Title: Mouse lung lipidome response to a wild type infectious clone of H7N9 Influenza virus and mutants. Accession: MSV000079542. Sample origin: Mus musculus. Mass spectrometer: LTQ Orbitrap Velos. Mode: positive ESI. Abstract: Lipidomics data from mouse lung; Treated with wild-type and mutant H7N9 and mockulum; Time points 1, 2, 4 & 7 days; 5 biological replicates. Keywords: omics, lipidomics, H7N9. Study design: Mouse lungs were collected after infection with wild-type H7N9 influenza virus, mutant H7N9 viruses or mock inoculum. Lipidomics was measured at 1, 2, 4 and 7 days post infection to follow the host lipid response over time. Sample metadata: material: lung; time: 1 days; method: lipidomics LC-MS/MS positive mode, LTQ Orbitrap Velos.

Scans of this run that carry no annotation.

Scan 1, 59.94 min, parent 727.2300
- 60-100%: 602.545	683.552	684.586
- 25-60%: 580.658	586.674	603.680	629.579	668.559	682.612
- 5-25%: 363.406	365.293	366.338	414.410	415.495	543.519	604.808	606.762	607.658	667.647	669.438	708.550	709.663

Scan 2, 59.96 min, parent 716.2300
- 60-100%: 378.238	698.850
- 25-60%: 184.089	364.303	575.499	697.863
- 5-25%: 281.077	299.054	310.287	339.195	353.427	355.138	392.315	431.193	432.343	433.173	558.724	609.513	652.979	653.630	657.682	669.681

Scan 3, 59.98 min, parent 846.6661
- 60-100%: 661.656	705.580	803.618
- 25-60%: 184.009	787.643	828.678
- 5-25%: 505.099	562.263	564.150	590.386	663.594	667.066	684.701	723.595	783.761	786.546	788.709	801.864	810.739
- 0-5%: 639.570	769.134	811.709

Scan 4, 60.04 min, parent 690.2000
- 60-100%: 345.014	361.026	362.026	363.024
- 25-60%: 149.045	151.042	221.085	223.081	227.039	287.007	343.015	344.016	357.068	358.067	359.064	364.024	433.086
- 5-25%: 222.084	225.044	241.091	360.035	365.024

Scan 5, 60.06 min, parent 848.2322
- 60-100%: 237.050
- 5-25%: 184.021	207.046	281.086	311.073	355.061	371.059	385.143	429.136	445.123	459.135	706.668	707.730	788.700	789.622	804.644
- 0-5%: 237.778	341.011	503.213	519.229	787.715	830.712

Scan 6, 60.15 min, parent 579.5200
- 60-100%: 265.208	266.224
- 25-60%: 239.194	240.172	267.217	314.328
- 5-25%: 135.029	137.143	149.057	151.073	222.207	241.221	247.242	248.207	249.181	313.289	315.287	321.261	322.277	323.283	505.495	561.609

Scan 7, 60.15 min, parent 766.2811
- 60-100%: 264.269
- 25-60%: 184.073
- 5-25%: 185.077	186.078	252.268	282.279
- 0-5%: 187.080	340.357	588.607	604.603

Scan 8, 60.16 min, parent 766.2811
- 60-100%: 586.679
- 25-60%: 264.254	604.673
- 5-25%: 184.050	185.048	186.024	406.316	588.681	625.611	707.615
- 0-5%: 265.014	340.393	378.312	444.350	574.686	587.683	748.738

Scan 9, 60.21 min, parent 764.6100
- 60-100%: 183.986
- 25-60%: 184.977
- 5-25%: 185.989
- 0-5%: 764.605

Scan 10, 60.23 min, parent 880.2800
- 60-100%: 237.079
- 25-60%: 238.080
- 5-25%: 239.076	311.098
- 0-5%: 163.060	223.064	312.098	313.096

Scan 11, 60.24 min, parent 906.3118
- 60-100%: 829.299
- 5-25%: 237.109	429.156	506.493	561.219	824.786	845.616	846.627	888.741
- 0-5%: 300.048	341.014	355.100	504.448	505.467	562.357	607.038	721.724	819.776	826.595	842.911	848.933	887.810

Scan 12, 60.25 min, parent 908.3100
- 60-100%: 831.321
- 5-25%: 237.128	281.156	341.146	355.251	371.119	429.204	431.207	445.219	504.377	505.318	506.702	507.461	563.484	826.840	830.313	847.914	851.410	859.126	871.665	889.609	890.704

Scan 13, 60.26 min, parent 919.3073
- 60-100%: 834.726	901.708
- 25-60%: 757.574	837.693	858.813	859.675	900.840
- 5-25%: 296.964	401.987	501.351	633.439	638.349	670.345	712.207	760.958	789.739	831.508	832.553	835.672	861.822	862.904	877.530

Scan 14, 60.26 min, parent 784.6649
- 60-100%: 146.982
- 25-60%: 184.073	579.533	601.515
- 5-25%: 725.504
- 0-5%: 95.086	109.101	264.268	441.237

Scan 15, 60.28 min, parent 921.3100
- 60-100%: 810.747
- 25-60%: 665.938	836.655	845.604	861.735	862.627	885.654
- 5-25%: 307.367	360.842	371.143	657.300	758.711	759.767	775.640	802.694	804.628	819.602	826.612	832.840	857.740
- 0-5%: 785.638	903.778

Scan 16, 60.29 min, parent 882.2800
- 60-100%: 237.079
- 25-60%: 238.080	239.076
- 5-25%: 163.060	240.077
- 0-5%: 223.063	241.072	311.098	312.100	313.095

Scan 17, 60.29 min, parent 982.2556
- 60-100%: 355.036	371.077	445.087
- 25-60%: 266.979	281.011	341.028	429.110
- 5-25%: 223.013	248.996	251.007	297.082	299.040	325.119	415.113	433.189	503.132	519.155	593.172	595.126	964.110
- 0-5%: 339.162	371.874

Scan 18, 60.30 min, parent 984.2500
- 60-100%: 281.079	355.112	371.169	445.236
- 25-60%: 267.034	341.162	342.998	356.060	357.143	372.090	373.202	429.116	430.207	431.143	446.241	447.278
- 5-25%: 282.254	283.051	342.158	503.331	520.277	966.206

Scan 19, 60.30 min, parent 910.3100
- 60-100%: 306.109	833.333
- 25-60%: 649.640	808.642	850.713	891.780	892.683
- 5-25%: 237.169	282.997	431.095	445.216	490.659	605.248	625.461	626.352	630.599	650.540	832.188	851.690	860.667	873.784	874.643

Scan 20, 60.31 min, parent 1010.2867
- 60-100%: 341.067	355.060	434.313	445.166
- 25-60%: 267.178	281.119	371.183	429.142	433.253	519.138	991.852	992.857
- 5-25%: 249.074	431.389	435.337	459.396	727.657	728.621	729.666	753.753	934.544	949.745

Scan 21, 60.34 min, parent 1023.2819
- 60-100%: 1004.845	1005.876
- 25-60%: 339.398	424.397	589.543	616.467	761.716	802.587	818.906	860.572	861.683	943.962	960.953	964.200	977.649	993.484
- 5-25%: 587.629	784.635	811.811	887.828	934.915	987.920

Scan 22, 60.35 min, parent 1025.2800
- 60-100%: 965.472
- 25-60%: 345.254	372.079	757.367	786.337	799.707	805.857	849.451	881.300	902.123	917.719	944.906	981.020	1007.345	1016.264
- 5-25%: 403.308	545.259	761.731	764.698	862.610	920.990	939.951

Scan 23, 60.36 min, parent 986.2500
- 60-100%: 355.147	357.018	371.076	372.137	373.063	447.175
- 25-60%: 268.972	281.042	281.975	341.109	342.121	343.025	356.076	358.056	374.105	431.137	445.145	446.149	448.161	449.207	521.230	968.006

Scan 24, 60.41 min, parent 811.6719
- 60-100%: 183.988	751.625	752.558
- 5-25%: 627.624	628.609	793.722
- 0-5%: 753.482

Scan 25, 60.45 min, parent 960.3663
- 60-100%: 942.745
- 25-60%: 790.641	858.661	942.063	943.757
- 5-25%: 505.445	691.392	756.589	774.547	784.563	798.897	826.249	856.139	865.693	878.750	897.699	900.046	900.807	901.699	923.870	924.936	925.977

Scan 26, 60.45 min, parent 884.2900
- 60-100%: 237.079	238.079	239.076	305.980
- 25-60%: 240.077
- 5-25%: 104.107	163.060	184.073	223.063	225.059	241.072
- 0-5%: 102.091	146.982	165.057	224.064	227.041	242.074	246.907	306.982	312.099	313.096	797.503

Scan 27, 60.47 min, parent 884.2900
- 60-100%: 835.303	884.279
- 5-25%: 237.080	239.045	834.686
- 0-5%: 238.056	240.020	305.968	833.604	835.982

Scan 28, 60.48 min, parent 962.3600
- 60-100%: 944.896
- 25-60%: 744.471	784.718	800.357	822.689	826.675	900.072	902.766	917.701	930.528	944.146
- 5-25%: 367.195	627.641	660.456	678.273	779.924	788.486	792.342	810.733	881.923	899.321	945.937

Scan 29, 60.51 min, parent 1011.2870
- 60-100%: 267.064	281.037	373.062	389.370	434.293	445.237	447.233	732.563	993.936
- 25-60%: 264.978	286.013	357.116	371.169	429.261	430.917	520.371	730.695	869.934	949.186	977.066	994.902	1006.258

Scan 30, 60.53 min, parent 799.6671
- 60-100%: 184.013
- 25-60%: 658.624
- 5-25%: 781.713
- 0-5%: 657.677	739.583	740.582	755.576	756.575

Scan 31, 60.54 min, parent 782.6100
- 60-100%: 641.627
- 5-25%: 390.332	392.336	393.340	420.377	421.370	422.372	642.351	722.613	723.566	764.658
- 0-5%: 184.037	362.319	391.375	394.338	599.594

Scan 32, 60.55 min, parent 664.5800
- 60-100%: 608.424	647.595
- 25-60%: 342.315	343.287
- 5-25%: 288.202	309.287	311.287	341.322	362.353	552.385	607.470	629.590	646.668
- 0-5%: 269.213	270.201	287.174	289.211	361.271	363.354	551.391	609.266

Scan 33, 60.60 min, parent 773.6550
- 60-100%: 183.983
- 5-25%: 632.580	755.616
- 0-5%: 713.697

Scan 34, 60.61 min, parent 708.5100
- 60-100%: 495.266	551.328
- 25-60%: 607.390
- 5-25%: 184.073	663.452
- 0-5%: 185.077	439.203

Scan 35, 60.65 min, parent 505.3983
- 60-100%: 95.086	109.101	404.204
- 25-60%: 100.112	117.907	123.116	149.044	164.196	182.188	184.071	188.151	194.845	221.232	222.123	235.890	283.054	322.063	346.977	464.560	485.763	495.233

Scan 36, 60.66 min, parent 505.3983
- 60-100%: 487.460
- 25-60%: 460.295
- 5-25%: 123.040	233.232	281.120	283.168	405.352	415.293	417.116	431.462	445.347	445.989	447.315	459.401	461.269	463.532	469.470	486.804	488.310	489.170	497.149
- 0-5%: 341.288

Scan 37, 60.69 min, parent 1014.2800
- 60-100%: 810.823	996.350
- 25-60%: 784.806	953.923	997.349
- 5-25%: 281.146	282.056	357.151	433.297	630.420	730.610	775.617	786.176	811.788	812.619	831.955	864.853	872.820	933.847	951.232	954.963	979.148

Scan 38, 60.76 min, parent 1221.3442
- 60-100%: 1187.359
- 25-60%: 855.634
- 5-25%: 296.956	324.895	356.158	369.032	417.054	429.204	430.118	649.783	653.140	689.466	745.729	810.583	882.492	1133.826	1139.679	1160.237	1171.358	1188.684
- 0-5%: 505.025	727.181

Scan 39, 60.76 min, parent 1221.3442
- 60-100%: 1186.201
- 25-60%: 964.391	1203.669
- 5-25%: 266.963	341.026	342.224	355.081	356.024	429.248	447.144	475.986	503.104	518.254	603.678	672.428	748.699	830.732	869.863	979.294	1009.167	1045.714	1184.273

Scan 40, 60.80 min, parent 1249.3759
- 60-100%: 355.026	429.101	430.059	1187.437
- 25-60%: 503.178	1186.255
- 5-25%: 268.283	282.270	325.077	327.038	355.694	371.118	414.853	431.250	445.281	446.255	504.107	521.249	535.549	851.223	881.608	1171.414

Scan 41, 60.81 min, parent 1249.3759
- 60-100%: 341.095	429.169	1186.264
- 25-60%: 281.059	355.070	356.029	371.968	373.249	430.153	445.094	503.143	504.144
- 5-25%: 282.219	299.087	324.980	371.117	415.007	652.257	815.705	818.666	948.317	1213.454

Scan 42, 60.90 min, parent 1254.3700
- 60-100%: 282.031	430.142	1191.292
- 25-60%: 283.145	285.052	357.131	359.054	372.092	373.224	432.263	433.128	434.204	447.098	1119.870	1197.626
- 5-25%: 281.080	296.322	360.340	418.007	428.687	503.148	1036.716

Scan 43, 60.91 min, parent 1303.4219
- 60-100%: 996.745
- 25-60%: 997.948	1245.741	1287.052
- 5-25%: 311.235	633.849	687.146	807.918	834.816	929.856	956.174	1063.919	1121.075	1133.446	1134.238	1158.834	1172.043	1221.383	1239.663	1243.000	1247.159	1273.007

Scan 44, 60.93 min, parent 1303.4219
- 60-100%: 996.911
- 25-60%: 995.751	1273.597
- 5-25%: 270.168	385.265	771.203	779.534	797.511	798.611	802.613	811.049	889.392	947.629	994.701	1002.075	1111.627	1131.026	1172.971	1199.407	1225.618	1243.272	1271.829

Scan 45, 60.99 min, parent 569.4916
- 60-100%: 285.156	551.489
- 25-60%: 215.100	267.118
- 5-25%: 187.095	191.139	211.097	303.258	495.347	506.494	513.393	524.468	552.560
- 0-5%: 163.096	177.110	225.203	243.260	429.158	464.398	511.527	512.512	527.446

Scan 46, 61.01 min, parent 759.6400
- 60-100%: 184.004
- 5-25%: 618.634	661.671	741.647
- 0-5%: 185.076	281.055	392.340	393.294	491.288	504.080	635.696	699.547	700.607	759.646

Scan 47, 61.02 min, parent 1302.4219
- 60-100%: 933.996	994.912	995.852
- 25-60%: 491.283	556.523	568.540	811.793	985.799	1063.427	1072.979	1165.937	1190.980	1260.413
- 5-25%: 735.698	815.857	825.507	922.332	993.802	1212.065	1214.314	1216.239	1243.219

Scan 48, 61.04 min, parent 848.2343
- 60-100%: 237.081
- 5-25%: 207.020	311.068	341.028	355.073	371.109	385.111	429.169	445.138	459.150
- 0-5%: 266.993	503.146	533.255	707.663	788.675	789.609

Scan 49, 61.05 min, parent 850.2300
- 60-100%: 237.079
- 5-25%: 238.080	239.076
- 0-5%: 184.073	223.064	311.098	313.095	355.070	357.067

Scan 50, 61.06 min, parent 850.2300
- 60-100%: 237.046
- 25-60%: 238.044	239.057
- 5-25%: 207.030	311.097	312.140	313.080	341.025	355.108	357.079	371.116	372.137	373.139	431.107	445.146	446.124	447.172	461.236
- 0-5%: 385.142	429.126	430.220	708.769

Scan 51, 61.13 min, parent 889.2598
- 60-100%: 829.720	871.678
- 25-60%: 828.656	843.846
- 5-25%: 506.514	640.104	703.722	704.723	759.573	801.747	802.606	804.789	807.792	825.872	827.120	830.656	831.551	832.285	833.958	853.908	870.661	872.849

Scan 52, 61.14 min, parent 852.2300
- 60-100%: 237.079
- 25-60%: 238.079	239.076
- 5-25%: 184.073	240.077
- 0-5%: 223.063	225.059	241.072	311.098	312.101	313.095	356.071	357.066

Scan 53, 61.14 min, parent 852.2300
- 60-100%: 237.049	239.062
- 25-60%: 238.030
- 5-25%: 207.091	240.061	311.171	312.162	313.124	355.121	356.108	357.087	372.152	373.173	374.177	387.205	431.156	446.161	447.074	448.216	461.226	792.668	793.634

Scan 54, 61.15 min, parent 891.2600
- 60-100%: 184.008
- 25-60%: 831.658	832.751	833.748
- 5-25%: 184.984	672.428	705.647	706.549	707.625	744.248	785.954	803.680	804.616	809.910	816.911	827.956	828.915	830.740	843.902	845.902	872.787	873.723

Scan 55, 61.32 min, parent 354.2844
- 60-100%: 103.086	175.057
- 25-60%: 337.199
- 5-25%: 336.259
- 0-5%: 266.913	309.168

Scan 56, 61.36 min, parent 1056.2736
- 60-100%: 355.025	371.050	445.095
- 25-60%: 281.036	341.086	429.116
- 5-25%: 250.924	266.971	296.973	325.012	503.170	519.193	746.575	748.599	774.633	784.742	810.824	996.389	997.536	998.868	1037.924	1038.889

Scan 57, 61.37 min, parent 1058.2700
- 60-100%: 355.094	371.107
- 25-60%: 267.051	281.103	341.047	356.196	357.163	372.152	429.058	430.244	431.196	445.327	447.165	1040.091
- 5-25%: 268.196	282.094	343.028	373.131	433.266	796.001	998.924	1041.032

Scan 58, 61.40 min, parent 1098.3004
- 60-100%: 1080.901
- 25-60%: 460.435	589.583	784.602	810.677	835.851	836.739	895.906	940.041	1026.054	1038.155	1039.160	1040.187	1041.266	1082.075
- 5-25%: 749.698	780.954	883.597	998.085	1017.812	1053.981	1064.703

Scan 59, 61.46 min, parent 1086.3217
- 60-100%: 1037.225
- 25-60%: 355.078	429.103	503.174	1051.377
- 5-25%: 281.064	341.071	371.152	445.211	577.128	1050.753
- 0-5%: 267.015	355.678	651.172	799.293	815.630	1021.155	1035.004	1036.098	1067.962	1068.924

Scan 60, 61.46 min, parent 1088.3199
- 60-100%: 1039.376
- 25-60%: 355.016	430.089	1038.716	1053.411
- 5-25%: 267.066	281.041	282.034	341.067	356.095	357.116	371.129	429.153	431.233	445.161	503.251	504.226	505.132	577.467	800.279	1023.475	1037.349
